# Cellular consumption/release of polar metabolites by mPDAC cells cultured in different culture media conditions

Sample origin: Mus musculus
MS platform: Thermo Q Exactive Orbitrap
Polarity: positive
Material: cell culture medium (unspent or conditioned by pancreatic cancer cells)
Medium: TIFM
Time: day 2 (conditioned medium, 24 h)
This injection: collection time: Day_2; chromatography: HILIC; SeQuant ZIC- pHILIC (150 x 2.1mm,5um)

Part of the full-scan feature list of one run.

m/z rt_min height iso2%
213.047 10.86 2.2e5 -
469.808 10.86 2.1e5 -
155.082 10.86 1.7e5 -
178.092 10.88 3.0e5 -
95.061 10.88 2.3e5 -
188.457 10.88 2.2e5 -
188.056 10.88 2.0e5 -
227.563 10.88 1.7e5 -
298.053 10.90 7.0e5 -
305.146 10.90 4.0e5 -
212.087 10.90 2.9e5 -
81.562 10.90 1.4e5 -
104.063 10.92 3.9e5 -
320.035 10.92 2.2e5 -
294.450 10.92 1.5e5 -
260.062 10.94 2.4e5 -
104.100 10.96 9.7e5 -
104.136 10.96 8.4e5 -
424.004 10.96 4.1e5 -
271.359 10.96 1.5e5 -
79.115 10.96 1.1e5 -
85.215 10.96 1.0e5 -
78.775 10.96 9.7e4 -
97.533 10.97 1.3e5 -
104.079 10.99 6.1e5 -
209.178 10.99 2.9e5 -
265.140 10.99 1.9e5 -
318.199 10.99 1.9e5 -
271.028 11.01 3.4e5 -
125.071 11.01 2.5e5 -
128.954 11.01 2.3e5 -
377.147 11.01 2.3e5 -
335.013 11.01 2.2e5 -
332.135 11.01 1.3e5 -
188.441 11.01 1.3e5 -
310.311 11.01 1.2e5 -
469.814 11.01 1.2e5 -
89.079 11.01 1.2e5 -
310.152 11.03 5.7e5 -
263.014 11.03 5.5e5 -
261.122 11.03 4.1e5 -
240.129 11.03 2.7e5 -
271.182 11.03 2.4e5 -
391.285 11.03 2.1e5 -
90.092 11.03 1.4e5 -
110.072 11.03 1.3e5 -
144.066 11.03 1.1e5 -
343.090 11.03 1.1e5 -
172.097 11.03 9.8e4 -
234.078 11.05 5.9e5 -
74.097 11.05 5.5e5 -
163.098 11.05 3.2e5 -
314.215 11.05 1.5e5 -
98.072 11.05 1.2e5 -
253.009 11.05 1.1e5 -
74.217 11.05 7.5e4 -
288.177 11.07 7.3e5 -
185.991 11.07 3.1e5 -
130.108 11.07 1.7e5 -
364.995 11.07 1.5e5 -
241.986 11.07 1.1e5 -
117.066 11.07 8.7e4 -
248.043 11.07 8.5e4 -
85.202 11.07 8.2e4 -
164.009 11.09 5.5e5 -
305.028 11.09 4.9e5 -
240.168 11.09 3.4e5 -
265.098 11.09 2.9e5 -
265.125 11.09 2.6e5 -
205.035 11.09 2.4e5 -
251.042 11.09 2.2e5 -
271.134 11.09 2.0e5 -
212.106 11.09 1.8e5 -
327.010 11.09 1.6e5 -
302.148 11.09 1.6e5 -
299.196 11.09 1.0e5 -
266.110 11.11 4.1e5 -
265.127 11.11 2.9e5 -
283.123 11.11 2.9e5 -
191.111 11.11 1.9e5 -
353.115 11.11 1.5e5 -
231.027 11.11 1.3e5 -
308.092 11.11 1.2e5 -
446.048 11.11 1.0e5 -
235.093 11.13 7.8e5 -
262.051 11.13 5.1e5 -
220.004 11.13 3.9e5 -
243.120 11.13 3.2e5 -
424.066 11.13 2.9e5 -
306.132 11.13 2.7e5 -
372.046 11.13 1.3e5 -
523.459 11.13 9.8e4 -
273.149 11.13 9.7e4 -
469.807 11.13 7.5e4 -
115.980 11.13 7.0e4 -
283.046 11.15 8.1e5 -
139.098 11.15 7.0e5 -
176.094 11.15 1.3e5 -
161.097 11.15 9.4e4 -
228.124 11.15 8.3e4 -
244.119 11.15 8.2e4 -
403.005 11.15 8.2e4 -
318.125 11.15 6.8e4 -
440.386 11.15 6.4e4 -
262.104 11.17 1.3e5 -
288.121 11.17 6.7e4 -
330.203 11.17 5.9e4 -
338.077 11.17 5.5e4 -
299.971 11.19 2.0e5 -
248.054 11.19 1.9e5 -
401.919 11.19 1.4e5 -
479.922 11.19 9.0e4 -
132.071 11.19 8.7e4 -
438.380 11.19 6.1e4 -
379.937 11.21 1.8e5 -
502.946 11.21 5.9e4 -
555.917 11.21 5.7e4 -
176.962 11.21 4.7e4 -
213.017 11.23 7.0e4 -
482.406 11.23 5.3e4 -
477.914 11.23 5.1e4 -
655.858 11.23 5.0e4 -
419.317 11.23 4.5e4 -
183.113 11.23 4.5e4 -
459.904 11.25 2.8e5 -
481.886 11.25 1.1e5 -
573.821 11.25 6.2e4 -
190.958 11.25 4.3e4 -
557.881 11.27 6.5e4 -
208.128 11.27 5.1e4 -
557.861 11.27 5.0e4 -
172.110 11.27 4.5e4 -
392.289 11.27 4.2e4 -
416.861 11.29 3.5e5 -
438.843 11.29 3.1e5 -
433.888 11.29 2.8e5 -
336.895 11.29 2.6e5 -
358.877 11.29 1.9e5 -
353.922 11.29 1.7e5 -
531.865 11.29 1.6e5 -
132.072 11.29 6.7e4 -
400.901 11.29 6.1e4 -
536.821 11.29 5.8e4 -
514.839 11.29 5.5e4 -
203.007 11.29 5.2e4 -
727.818 11.29 4.9e4 -
202.229 11.29 4.7e4 -
96.045 11.29 3.9e4 -
414.885 11.31 1.1e5 -
460.825 11.31 6.9e4 -
158.101 11.31 6.0e4 -
371.151 11.31 5.4e4 -
634.797 11.31 5.3e4 -
540.835 11.31 4.6e4 -
300.984 11.31 4.3e4 -
629.842 11.33 8.8e4 -
671.798 11.33 5.8e4 -
256.929 11.33 5.2e4 -
164.137 11.33 4.3e4 -
230.099 11.35 1.0e6 -
676.752 11.35 5.3e4 -
232.095 11.35 4.7e4 -
534.857 11.35 4.5e4 -
252.081 11.37 9.3e4 -
278.911 11.37 5.2e4 -
357.935 11.37 4.4e4 -
436.880 11.39 6.0e4 -
229.095 11.39 5.1e4 -
260.054 11.39 4.4e4 -
103.087 11.41 9.5e4 -
132.083 11.41 7.7e4 -
338.902 11.41 7.6e4 -
81.045 11.43 7.0e5 -
140.038 11.43 8.6e4 -
218.125 11.43 6.0e4 -
478.836 11.45 9.6e4 -
399.395 11.45 7.0e4 -
132.072 11.45 7.0e4 -
265.098 11.45 5.1e4 -
394.353 11.45 4.0e4 -
278.064 11.47 3.4e5 -
283.020 11.47 3.2e5 -
300.193 11.47 2.3e5 -
380.859 11.47 1.0e5 -
322.091 11.47 8.0e4 -
460.869 11.47 5.0e4 -
243.027 11.49 3.8e5 -
266.110 11.49 6.8e4 -
355.260 11.49 4.3e4 -
261.038 11.51 4.5e5 -
273.149 11.51 1.6e5 -
140.038 11.51 1.3e5 -
309.016 11.51 4.1e4 -
219.006 11.53 2.0e5 -
273.038 11.53 1.6e5 -
313.030 11.53 1.5e5 -
213.095 11.53 5.2e4 -
402.979 11.53 4.3e4 -
225.016 11.53 3.9e4 -
203.053 11.55 2.7e5 -
244.080 11.55 2.6e5 -
198.098 11.55 1.5e5 -
308.075 11.55 1.5e5 -
237.017 11.55 8.1e4 -
291.048 11.55 5.8e4 -
272.126 11.59 2.2e5 -
140.038 11.59 1.5e5 -
185.069 11.59 1.2e5 -
132.073 11.59 5.7e4 -
673.800 11.59 4.9e4 -
386.994 11.61 6.9e4 -
255.131 11.63 6.7e4 -
564.799 11.63 4.4e4 -
239.150 11.63 4.2e4 -
140.156 11.65 2.5e5 -
240.926 11.65 1.5e5 -
222.118 11.65 6.5e4 -
183.975 11.67 1.1e5 -
257.107 11.67 5.1e4 -
458.862 11.67 4.4e4 -
134.118 11.69 5.1e5 -
297.218 11.69 4.1e4 -
637.987 11.69 4.0e4 -
441.112 11.71 5.2e4 -
114.071 11.71 4.4e4 -
484.118 11.74 4.7e5 7
506.100 11.74 8.8e4 -
300.892 11.74 7.8e4 -
175.145 11.74 5.5e4 -
673.299 11.74 4.9e4 -
360.885 11.74 4.4e4 -
484.833 11.74 4.0e4 -
262.908 11.76 1.5e5 -
183.171 11.76 8.4e4 -
100.087 11.78 4.9e4 -
142.948 11.80 2.6e5 -
599.141 11.80 5.9e4 -
404.866 11.80 4.5e4 -
398.069 11.80 3.9e4 -
349.213 11.82 5.3e4 -
301.164 11.84 2.8e5 -
331.155 11.84 7.5e4 -
291.131 11.86 1.0e5 -
104.067 11.88 5.3e4 -
106.075 11.88 3.9e4 -
608.239 11.90 1.5e5 -
318.125 11.90 7.5e4 -
471.060 11.92 7.9e4 -
115.064 11.92 7.1e4 -
213.095 11.92 5.7e4 -
638.000 11.92 5.7e4 -
449.078 11.94 6.8e5 9
177.051 11.94 1.9e5 -
199.033 11.94 1.6e5 -
207.006 11.94 1.4e5 -
298.053 11.94 1.1e5 -
262.051 11.94 1.0e5 -
543.050 11.94 9.6e4 -
284.054 11.94 7.7e4 -
434.240 11.94 5.0e4 -
182.082 11.94 4.7e4 -
258.182 11.94 4.0e4 -
260.054 11.94 3.8e4 -
261.038 11.96 5.1e5 -
211.178 11.96 4.0e5 -
225.017 11.96 3.4e5 -
127.039 11.96 1.5e5 -
687.125 11.96 1.0e5 -
315.159 11.96 9.4e4 -
709.108 11.96 8.0e4 -
356.042 11.96 3.9e4 -
638.184 11.96 3.8e4 -
283.020 11.98 9.0e5 -
243.027 11.98 2.4e5 -
305.002 11.98 1.2e5 -
212.106 11.98 1.2e5 -
388.159 11.98 1.0e5 -
521.068 11.98 1.0e5 -
104.075 11.98 7.6e4 -
187.001 11.98 6.2e4 -
339.015 11.98 5.3e4 -
360.997 12.00 1.0e5 -
212.082 12.00 4.3e4 -
266.043 12.02 5.4e4 -
565.032 12.02 4.5e4 -
216.688 12.04 2.9e5 -
120.066 12.04 2.2e5 -
136.043 12.04 1.2e5 -
402.979 12.04 1.1e5 -
251.097 12.04 8.7e4 -
216.186 12.04 7.1e4 -
131.082 12.04 5.5e4 -
168.066 12.04 4.2e4 -
254.176 12.04 4.1e4 -
157.081 12.06 2.3e5 -
287.137 12.06 1.9e5 -
300.180 12.06 1.9e5 -
370.074 12.06 1.3e5 -
107.100 12.06 4.9e4 -
424.961 12.06 4.1e4 -
339.056 12.06 3.8e4 -
276.145 12.08 4.6e4 -
262.145 12.10 6.6e4 -
159.499 12.10 5.0e4 -
122.027 12.10 4.3e4 -
265.199 12.10 4.2e4 -
103.956 12.10 4.0e4 -
110.072 12.12 5.4e4 -
186.149 12.12 3.8e4 -
315.199 12.16 2.6e5 -
164.931 12.16 1.5e5 -
276.156 12.16 7.8e4 -
400.888 12.16 5.8e4 -
380.895 12.16 4.7e4 -
476.190 12.18 1.9e5 -
140.119 12.18 4.5e4 -
162.097 12.20 9.5e5 -
114.062 12.20 5.5e4 -
261.953 12.20 4.8e4 -
92.071 12.20 4.6e4 -
402.877 12.20 4.4e4 -
375.939 12.20 3.8e4 -
105.043 12.22 8.0e5 -
220.926 12.22 8.3e4 -
326.197 12.22 6.2e4 -
404.866 12.22 4.3e4 -
318.143 12.26 9.8e4 -
302.148 12.28 8.6e4 -
262.125 12.28 6.2e4 -
340.885 12.28 4.6e4 -
300.133 12.30 2.7e5 -
477.193 12.30 4.6e4 -
105.043 12.32 7.8e5 -
262.140 12.32 6.2e4 -
161.097 12.34 7.6e4 -
79.990 12.34 4.7e4 -
106.972 12.34 3.9e4 -
136.049 12.36 7.4e4 -
290.099 12.36 7.2e4 -
83.061 12.38 9.2e5 -
157.170 12.38 5.6e5 -
405.201 12.38 4.9e4 -
105.074 12.40 3.4e5 -
130.107 12.40 1.0e5 -
484.118 12.40 6.8e4 -
679.105 12.40 4.9e4 -
632.224 12.42 1.6e5 -
315.159 12.42 1.5e5 -
657.125 12.42 1.1e5 -
308.082 12.42 7.9e4 -
377.147 12.44 6.6e5 -
287.137 12.44 4.3e5 -
317.118 12.44 2.6e5 -
372.191 12.44 1.7e5 -
308.092 12.44 1.6e5 -
104.075 12.44 7.7e4 -
342.203 12.44 7.6e4 -
269.127 12.44 6.8e4 -
158.174 12.44 6.6e4 -
159.501 12.44 5.5e4 -
376.143 12.44 5.4e4 -
212.082 12.44 4.8e4 -
70.358 12.44 4.6e4 -
316.616 12.44 4.5e4 -
335.159 12.44 4.1e4 -
234.078 12.46 9.8e5 6
164.129 12.46 5.3e5 -
635.143 12.46 4.8e5 11
655.210 12.46 1.0e5 -
250.052 12.46 8.7e4 -
275.104 12.46 7.7e4 -
180.102 12.46 5.6e4 -
122.082 12.46 4.4e4 -
180.087 12.48 7.2e4 -
171.138 12.48 4.3e4 -
424.024 12.50 4.9e4 -
212.109 12.50 4.4e4 -
249.156 12.52 1.4e5 -
574.199 12.52 5.4e4 -
310.202 12.52 3.8e4 -
86.060 12.54 2.1e5 -
137.083 12.54 6.1e4 -
316.189 12.54 5.8e4 -
157.074 12.54 5.0e4 -
114.063 12.54 4.9e4 -
268.105 12.54 4.8e4 -
261.122 12.56 4.3e5 -
128.954 12.56 2.7e5 -
176.093 12.56 8.4e4 -
322.911 12.56 4.3e4 -
181.140 12.56 3.9e4 -
272.118 12.58 1.7e5 -
104.074 12.58 6.0e4 -
190.958 12.58 4.0e4 -
168.947 12.60 4.0e4 -
257.100 12.62 4.4e4 -
138.059 12.64 1.4e5 -
262.898 12.64 5.1e4 -
142.123 12.64 3.9e4 -
164.921 12.66 1.1e5 -
